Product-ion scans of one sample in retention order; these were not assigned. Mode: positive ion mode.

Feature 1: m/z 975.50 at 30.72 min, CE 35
390.27 56
512.27 66
526.22 38
625.25 47
632.41 100
655.25 33
747.43 68
754.41 64
939.68 37
957.63 97

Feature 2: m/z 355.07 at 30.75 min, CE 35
267.00 100
269.03 2
284.90 17
309.19 1
311.36 1
327.00 1
336.50 2
337.11 7
339.14 4

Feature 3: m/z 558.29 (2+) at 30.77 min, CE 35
263.15 36
334.14 26
391.83 61
427.27 43
539.30 17
540.26 51
549.43 69
685.44 41
782.49 100
853.51 65

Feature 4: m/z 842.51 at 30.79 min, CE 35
254.95 19
421.69 14
436.11 34
535.35 21
553.42 19
798.60 54
812.67 15
823.94 26
824.73 100
825.70 28

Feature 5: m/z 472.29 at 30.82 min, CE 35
175.08 18
212.25 11
254.34 18
255.22 100
272.16 41
436.24 10
442.34 27
453.60 28
454.37 36
455.26 12

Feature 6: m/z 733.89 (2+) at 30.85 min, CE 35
575.53 64
579.36 33
618.77 47
620.52 49
659.52 51
668.51 84
716.17 39
921.52 37
1034.67 100
1149.75 35

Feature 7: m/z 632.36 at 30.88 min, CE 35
204.17 21
243.19 15
312.26 19
383.22 21
390.26 100
411.13 26
596.20 19
613.56 31
614.50 80
623.04 24

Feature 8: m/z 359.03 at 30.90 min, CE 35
201.09 25
228.98 45
245.00 24
269.18 15
270.09 18
271.12 10
326.93 11
330.06 14
340.49 63
341.11 100

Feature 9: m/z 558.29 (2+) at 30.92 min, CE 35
263.14 31
334.14 27
391.80 61
427.44 57
539.56 34
540.49 66
549.44 64
685.52 48
782.53 100
853.54 54

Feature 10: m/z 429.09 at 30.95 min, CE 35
297.24 2
318.95 6
341.03 100
357.42 2
358.24 6
358.89 5
410.31 7
411.10 10
419.78 7
420.41 2

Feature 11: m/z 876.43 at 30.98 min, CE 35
390.36 11
413.07 7
526.38 4
631.96 4
632.57 37
637.27 5
655.32 7
747.38 4
840.57 6
858.46 100

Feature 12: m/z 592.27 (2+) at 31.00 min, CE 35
499.28 46
534.91 88
552.30 25
574.06 43
574.95 28
582.58 26
583.66 100
769.50 32
794.57 27
898.44 66

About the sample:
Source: Homo sapiens
Acquired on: Thermo LTQ XL
Sample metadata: fraction: gel slice S; method: gel loaded with 2ug_Protein; treatment: exercise on treadmill; material: sweat; chromatography: Reversed phase; Easy-Spray PepMap 50µm x 150µm, 100Å, 2µm
Project: The in-gel proteomic characterization of exercise-induced sweat - (part III)
